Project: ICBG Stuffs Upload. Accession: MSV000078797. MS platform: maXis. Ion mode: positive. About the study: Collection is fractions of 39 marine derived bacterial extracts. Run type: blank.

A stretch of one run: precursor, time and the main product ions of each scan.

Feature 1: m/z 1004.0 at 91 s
```
{498.5, 38.99},
{526.0, 32.01},
{530.9, 35.01},
{678.0, 30.00},
{696.7, 46.00},
{712.3, 54.00},
{738.8, 33.01},
{746.7, 37.01},
{915.8, 30.00},
{944.0, 100.00}
```

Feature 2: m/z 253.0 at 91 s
```
{67.7, 26.86},
{77.6, 24.38},
{139.0, 26.86},
{180.9, 71.92},
{190.4, 24.79},
{198.9, 95.85},
{216.9, 39.26},
{234.9, 100.00},
{236.0, 33.47},
{236.9, 30.57}
```

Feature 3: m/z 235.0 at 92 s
```
{62.3, 34.40},
{111.9, 39.99},
{168.9, 72.80},
{176.7, 36.79},
{180.9, 41.60},
{198.9, 74.41},
{200.9, 69.58},
{211.5, 51.22},
{216.9, 100.00},
{234.9, 77.59}
```

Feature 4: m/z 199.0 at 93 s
```
{116.9, 27.83},
{134.9, 45.75},
{139.0, 60.84},
{141.0, 26.42},
{157.0, 100.00},
{158.0, 29.71},
{159.0, 51.90},
{160.6, 26.88},
{175.0, 65.09},
{175.0, 26.88}
```

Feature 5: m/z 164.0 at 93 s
```
{81.7, 52.10},
{98.0, 54.15},
{116.0, 100.00},
{117.0, 55.22},
{118.0, 57.28},
{125.0, 65.62},
{134.0, 100.00},
{134.9, 57.28},
{135.5, 55.22},
{145.9, 59.38}
```

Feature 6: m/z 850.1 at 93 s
```
{194.0, 26.59},
{312.8, 22.79},
{329.0, 22.16},
{452.0, 27.86},
{542.5, 39.23},
{601.2, 22.16},
{635.9, 24.05},
{808.0, 100.00},
{808.1, 27.22},
{809.0, 22.79}
```

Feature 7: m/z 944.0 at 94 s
```
{89.6, 21.74},
{270.8, 14.62},
{330.5, 12.65},
{586.9, 12.26},
{659.0, 11.07},
{711.6, 12.65},
{771.0, 15.01},
{775.6, 18.97},
{880.6, 11.07},
{944.0, 100.00}
```

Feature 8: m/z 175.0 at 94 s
```
{54.5, 34.23},
{98.0, 35.86},
{121.0, 26.64},
{122.9, 30.98},
{134.0, 32.06},
{139.0, 100.00},
{141.0, 64.11},
{157.0, 50.00},
{158.0, 28.81},
{175.0, 41.85}
```

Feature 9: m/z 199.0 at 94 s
```
{96.0, 27.86},
{116.9, 74.12},
{121.0, 74.12},
{141.0, 48.27},
{157.0, 80.08},
{159.0, 83.11},
{167.0, 28.86},
{175.0, 100.00},
{176.0, 26.37},
{177.0, 27.86}
```

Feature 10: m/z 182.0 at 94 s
```
{98.0, 33.86},
{100.9, 32.81},
{107.0, 48.95},
{125.0, 50.54},
{134.0, 100.00},
{134.5, 29.69},
{136.9, 28.64},
{142.0, 32.30},
{143.0, 34.38},
{153.0, 32.30}
```

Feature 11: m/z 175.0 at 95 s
```
{59.0, 30.47},
{60.5, 28.15},
{114.0, 28.15},
{125.0, 29.32},
{132.0, 29.32},
{134.0, 55.18},
{138.9, 74.12},
{140.9, 33.91},
{157.0, 100.00},
{175.0, 40.23}
```

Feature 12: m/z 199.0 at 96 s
```
{116.9, 29.59},
{121.0, 40.23},
{122.0, 31.37},
{123.0, 48.51},
{128.9, 29.59},
{134.9, 33.13},
{139.0, 100.00},
{141.0, 40.23},
{175.0, 67.43},
{176.0, 29.59}
```

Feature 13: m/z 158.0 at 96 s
```
{53.9, 33.69},
{89.0, 54.88},
{98.0, 62.50},
{107.0, 79.88},
{116.9, 69.58},
{125.0, 70.65},
{134.0, 100.00},
{134.9, 35.86},
{143.5, 35.33},
{153.0, 48.36}
```

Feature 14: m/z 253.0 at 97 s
```
{121.0, 29.17},
{165.9, 32.91},
{168.9, 34.16},
{180.9, 45.00},
{198.9, 100.00},
{216.9, 49.58},
{218.9, 38.75},
{235.0, 81.25},
{236.9, 28.76},
{253.0, 43.75}
```

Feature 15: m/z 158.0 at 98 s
```
{89.0, 48.54},
{98.0, 100.00},
{107.0, 39.70},
{116.9, 97.80},
{125.0, 77.20},
{126.0, 46.31},
{134.0, 67.63},
{134.9, 61.77},
{143.0, 67.63},
{153.0, 44.12}
```

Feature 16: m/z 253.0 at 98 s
```
{137.4, 15.76},
{149.9, 16.66},
{194.9, 16.97},
{198.9, 100.00},
{201.4, 18.79},
{216.9, 74.22},
{218.9, 25.15},
{234.9, 97.56},
{237.0, 18.18},
{252.9, 26.98}
```

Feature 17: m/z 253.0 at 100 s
```
{120.0, 16.04},
{175.0, 21.66},
{180.9, 15.50},
{198.9, 42.77},
{200.9, 17.92},
{216.9, 30.49},
{234.9, 100.00},
{235.9, 23.54},
{236.9, 32.08},
{253.0, 41.19}
```

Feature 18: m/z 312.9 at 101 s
```
{90.2, 24.76},
{174.9, 24.76},
{188.8, 26.25},
{259.9, 24.26},
{269.9, 29.20},
{276.9, 53.47},
{290.9, 25.73},
{294.9, 100.00},
{308.4, 29.20},
{312.9, 28.22}
```

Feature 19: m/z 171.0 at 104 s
```
{53.9, 37.38},
{116.9, 100.00},
{125.0, 44.43},
{134.0, 59.62},
{134.9, 70.70},
{136.9, 70.70},
{143.0, 48.49},
{153.0, 38.38},
{155.5, 76.76},
{157.0, 37.38}
```

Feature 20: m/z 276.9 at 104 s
```
{100.9, 38.77},
{134.9, 85.69},
{153.0, 36.06},
{172.0, 33.33},
{180.9, 38.09},
{181.0, 36.74},
{198.9, 57.81},
{199.0, 46.26},
{216.9, 71.44},
{235.0, 100.00}
```

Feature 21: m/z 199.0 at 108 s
```
{120.9, 31.57},
{123.0, 31.01},
{139.0, 47.36},
{141.0, 71.92},
{153.0, 31.01},
{157.0, 36.25},
{159.0, 47.36},
{162.5, 32.15},
{175.0, 100.00},
{176.0, 31.01}
```

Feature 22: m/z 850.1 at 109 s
```
{174.0, 20.29},
{243.9, 23.11},
{360.0, 22.64},
{369.0, 22.17},
{437.9, 17.92},
{524.0, 19.34},
{628.2, 19.81},
{676.0, 22.64},
{808.0, 100.00},
{809.0, 22.17}
```

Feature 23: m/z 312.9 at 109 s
```
{171.0, 37.50},
{216.4, 36.18},
{232.9, 53.27},
{240.0, 31.57},
{253.9, 36.18},
{263.1, 42.11},
{268.9, 31.57},
{276.9, 96.04},
{294.9, 100.00},
{295.9, 35.52}
```

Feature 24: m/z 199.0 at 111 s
```
{114.4, 20.91},
{114.9, 21.95},
{122.9, 31.35},
{125.0, 21.61},
{128.9, 22.64},
{134.9, 32.40},
{138.9, 29.96},
{141.0, 25.44},
{157.0, 100.00},
{175.0, 36.94}
```

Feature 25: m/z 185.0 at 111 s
```
{89.0, 39.26},
{98.0, 54.00},
{116.9, 44.17},
{127.9, 33.13},
{134.0, 100.00},
{134.9, 32.52},
{135.0, 35.57},
{137.1, 31.91},
{143.0, 75.44},
{164.0, 36.21}
```

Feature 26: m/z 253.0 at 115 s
```
{139.0, 34.20},
{175.0, 30.00},
{179.7, 30.00},
{198.9, 64.75},
{199.9, 46.31},
{208.9, 39.48},
{216.9, 42.11},
{218.9, 41.06},
{234.9, 100.00},
{253.0, 37.89}
```

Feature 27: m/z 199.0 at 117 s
```
{73.6, 39.99},
{121.0, 53.32},
{122.9, 56.69},
{139.0, 51.32},
{157.0, 100.00},
{157.9, 40.67},
{159.0, 45.34},
{175.0, 74.66},
{177.0, 66.02},
{194.9, 58.01}
```

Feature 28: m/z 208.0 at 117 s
```
{101.4, 33.86},
{129.0, 31.49},
{132.9, 32.28},
{134.0, 42.53},
{142.4, 36.23},
{144.1, 42.53},
{156.0, 41.72},
{163.0, 37.79},
{165.6, 42.53},
{175.0, 100.00}
```

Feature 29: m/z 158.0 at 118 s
```
{60.2, 34.79},
{89.0, 32.91},
{98.0, 40.38},
{107.5, 36.65},
{125.0, 70.17},
{134.0, 100.00},
{134.9, 52.78},
{135.5, 33.54},
{143.0, 67.72},
{145.5, 32.91}
```

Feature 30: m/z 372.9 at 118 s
```
{116.0, 28.00},
{133.1, 27.34},
{266.8, 33.33},
{297.0, 34.67},
{302.9, 36.01},
{318.9, 100.00},
{324.3, 28.66},
{336.9, 87.99},
{354.9, 34.67},
{355.9, 29.32}
```

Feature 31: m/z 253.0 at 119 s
```
{165.9, 20.74},
{180.9, 29.76},
{185.9, 21.40},
{198.9, 47.83},
{199.0, 29.10},
{200.9, 25.76},
{208.9, 26.76},
{216.9, 62.55},
{235.0, 100.00},
{253.0, 27.10}
```

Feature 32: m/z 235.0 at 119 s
```
{120.9, 51.56},
{150.3, 50.78},
{178.9, 48.46},
{180.9, 100.00},
{182.9, 53.86},
{193.9, 48.46},
{198.9, 53.86},
{216.9, 58.45},
{217.9, 58.45},
{234.9, 54.64}
```

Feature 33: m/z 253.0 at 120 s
```
{56.4, 32.32},
{71.4, 26.76},
{120.1, 28.78},
{198.9, 93.46},
{208.9, 35.35},
{216.9, 100.00},
{218.9, 35.35},
{234.9, 95.95},
{237.0, 37.89},
{252.9, 37.38}
```

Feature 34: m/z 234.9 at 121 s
```
{125.0, 35.72},
{162.5, 31.32},
{164.0, 32.42},
{169.0, 45.04},
{198.5, 31.32},
{198.9, 62.65},
{200.9, 47.24},
{216.9, 51.12},
{232.9, 36.82},
{234.9, 100.00}
```

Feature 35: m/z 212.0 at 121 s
```
{89.0, 49.39},
{116.0, 61.43},
{125.0, 100.00},
{125.5, 34.33},
{134.0, 80.13},
{139.0, 38.55},
{143.0, 37.35},
{165.0, 37.96},
{173.0, 38.55},
{186.9, 35.55}
```

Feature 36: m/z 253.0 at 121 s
```
{53.2, 16.98},
{140.9, 26.10},
{152.9, 17.30},
{173.1, 17.92},
{180.9, 24.52},
{196.2, 17.92},
{198.9, 43.09},
{216.9, 66.99},
{234.9, 100.00},
{253.0, 32.40}
```

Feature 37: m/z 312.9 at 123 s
```
{210.8, 38.31},
{258.9, 100.00},
{260.9, 45.39},
{276.9, 37.60},
{276.9, 48.93},
{278.9, 45.39},
{282.9, 41.85},
{294.9, 90.77},
{296.9, 41.85},
{312.9, 63.13}
```

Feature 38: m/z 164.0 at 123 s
```
{89.0, 50.98},
{107.0, 50.00},
{116.0, 58.84},
{116.5, 50.98},
{122.9, 58.84},
{124.9, 59.81},
{134.0, 60.79},
{134.1, 61.77},
{134.9, 100.00},
{143.0, 96.09}
```

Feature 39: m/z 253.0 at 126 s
```
{68.9, 17.72},
{101.8, 19.40},
{148.2, 20.07},
{176.0, 18.05},
{198.9, 76.90},
{200.9, 19.73},
{208.9, 31.45},
{216.9, 25.42},
{235.0, 100.00},
{253.0, 39.79}
```

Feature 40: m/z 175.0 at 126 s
```
{48.4, 48.83},
{97.3, 44.19},
{120.9, 51.17},
{122.9, 50.39},
{131.3, 37.99},
{138.9, 100.00},
{156.0, 42.63},
{157.0, 80.62},
{159.0, 76.76},
{175.0, 45.73}
```

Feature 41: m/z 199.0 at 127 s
```
{122.9, 31.91},
{123.9, 29.44},
{138.9, 73.00},
{157.0, 80.37},
{157.0, 43.55},
{157.0, 60.74},
{158.0, 55.22},
{164.0, 30.66},
{175.0, 100.00},
{177.0, 31.91}
```

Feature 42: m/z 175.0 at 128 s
```
{103.2, 29.49},
{134.0, 31.01},
{134.4, 27.49},
{139.0, 46.51},
{143.0, 39.99},
{146.0, 27.49},
{157.0, 100.00},
{158.0, 50.00},
{159.0, 29.00},
{175.0, 70.02}
```

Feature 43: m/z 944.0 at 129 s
```
{481.8, 19.76},
{506.8, 11.63},
{613.9, 14.34},
{716.2, 18.60},
{758.1, 26.37},
{780.6, 15.11},
{790.6, 10.85},
{834.9, 16.28},
{944.0, 100.00},
{944.2, 11.63}
```

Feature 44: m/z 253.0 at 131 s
```
{133.6, 23.90},
{176.9, 19.18},
{180.9, 27.98},
{182.9, 22.96},
{183.9, 27.37},
{198.9, 43.41},
{216.9, 86.47},
{217.9, 20.75},
{234.9, 100.00},
{253.0, 26.73}
```

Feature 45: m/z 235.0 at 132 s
```
{105.0, 60.21},
{141.0, 53.08},
{151.0, 63.28},
{198.9, 77.54},
{199.9, 72.46},
{201.0, 54.10},
{216.9, 76.51},
{222.9, 56.10},
{230.9, 61.23},
{235.0, 100.00}
```

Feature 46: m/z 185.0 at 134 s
```
{89.5, 32.93},
{90.0, 33.52},
{107.0, 57.08},
{125.0, 74.71},
{125.5, 35.30},
{134.0, 100.00},
{134.9, 39.40},
{136.0, 37.06},
{143.0, 64.70},
{144.0, 33.52}
```

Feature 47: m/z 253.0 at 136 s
```
{180.9, 35.57},
{198.9, 54.93},
{200.9, 33.20},
{208.9, 30.03},
{216.4, 25.29},
{216.9, 45.46},
{217.9, 26.10},
{218.9, 26.10},
{234.9, 100.00},
{236.0, 33.59}
```

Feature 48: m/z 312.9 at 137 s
```
{60.4, 25.00},
{178.9, 27.00},
{191.6, 25.00},
{201.4, 27.00},
{211.1, 29.49},
{227.9, 27.00},
{268.4, 26.49},
{276.9, 84.52},
{294.9, 100.00},
{296.8, 30.00}
```

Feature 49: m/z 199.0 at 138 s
```
{116.9, 67.43},
{121.0, 46.07},
{122.9, 38.21},
{139.0, 57.32},
{141.0, 62.35},
{157.0, 50.59},
{171.0, 34.28},
{175.0, 100.00},
{177.0, 49.44},
{191.9, 32.59}
```

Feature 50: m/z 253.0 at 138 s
```
{183.9, 22.52},
{191.9, 16.63},
{198.9, 60.60},
{199.9, 18.23},
{212.9, 16.09},
{216.9, 70.26},
{217.9, 20.37},
{234.9, 100.00},
{235.9, 21.72},
{253.0, 18.76}
```

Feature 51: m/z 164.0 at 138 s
```
{98.0, 97.90},
{116.0, 42.26},
{116.9, 33.81},
{118.0, 43.65},
{118.9, 45.07},
{125.0, 100.00},
{134.0, 87.30},
{137.0, 37.33},
{143.0, 50.68},
{164.0, 35.21}
```

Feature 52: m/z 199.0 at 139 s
```
{119.9, 31.84},
{121.0, 26.81},
{122.0, 30.74},
{136.0, 36.87},
{139.0, 100.00},
{157.0, 48.05},
{158.0, 29.61},
{175.0, 45.24},
{176.0, 26.25},
{177.0, 52.49}
```

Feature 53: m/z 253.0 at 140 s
```
{124.4, 22.31},
{165.0, 23.90},
{173.0, 22.71},
{180.9, 37.84},
{198.9, 100.00},
{208.9, 27.10},
{214.9, 23.90},
{216.9, 52.98},
{235.0, 88.04},
{253.0, 29.88}
```

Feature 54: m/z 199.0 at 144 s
```
{121.0, 67.48},
{123.6, 33.74},
{134.9, 37.43},
{138.9, 98.78},
{139.0, 55.81},
{153.0, 41.11},
{153.0, 34.35},
{157.0, 82.23},
{159.0, 100.00},
{194.0, 33.74}
```

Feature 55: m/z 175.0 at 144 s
```
{98.0, 33.67},
{120.9, 29.76},
{125.0, 49.27},
{125.0, 27.81},
{134.0, 31.71},
{135.0, 27.81},
{141.0, 55.62},
{157.0, 50.73},
{165.0, 28.78},
{175.0, 100.00}
```

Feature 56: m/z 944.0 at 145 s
```
{395.5, 25.27},
{396.0, 24.72},
{427.5, 22.52},
{443.0, 19.78},
{498.5, 30.76},
{666.7, 29.13},
{736.0, 31.86},
{929.8, 19.23},
{944.0, 100.00},
{944.1, 46.70}
```

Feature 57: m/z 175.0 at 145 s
```
{53.7, 37.99},
{107.0, 38.67},
{122.9, 32.67},
{125.0, 30.66},
{139.0, 100.00},
{141.0, 36.67},
{157.0, 91.99},
{159.0, 34.01},
{173.5, 39.99},
{175.0, 54.69}
```

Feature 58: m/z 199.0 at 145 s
```
{122.9, 41.36},
{123.9, 59.86},
{134.9, 35.18},
{139.0, 100.00},
{141.0, 40.11},
{145.0, 37.65},
{153.0, 35.18},
{157.0, 48.14},
{175.0, 58.64},
{194.9, 35.79}
```

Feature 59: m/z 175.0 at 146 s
```
{98.5, 26.76},
{107.0, 41.55},
{116.0, 25.10},
{120.9, 28.81},
{125.0, 23.86},
{139.0, 93.02},
{157.0, 69.14},
{164.0, 34.57},
{164.5, 26.76},
{175.0, 100.00}
```

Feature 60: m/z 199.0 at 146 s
```
{57.5, 28.56},
{107.9, 29.10},
{121.0, 35.45},
{139.0, 62.94},
{141.0, 38.62},
{157.0, 100.00},
{159.0, 41.26},
{175.0, 44.43},
{175.0, 28.05},
{176.9, 30.15}
```
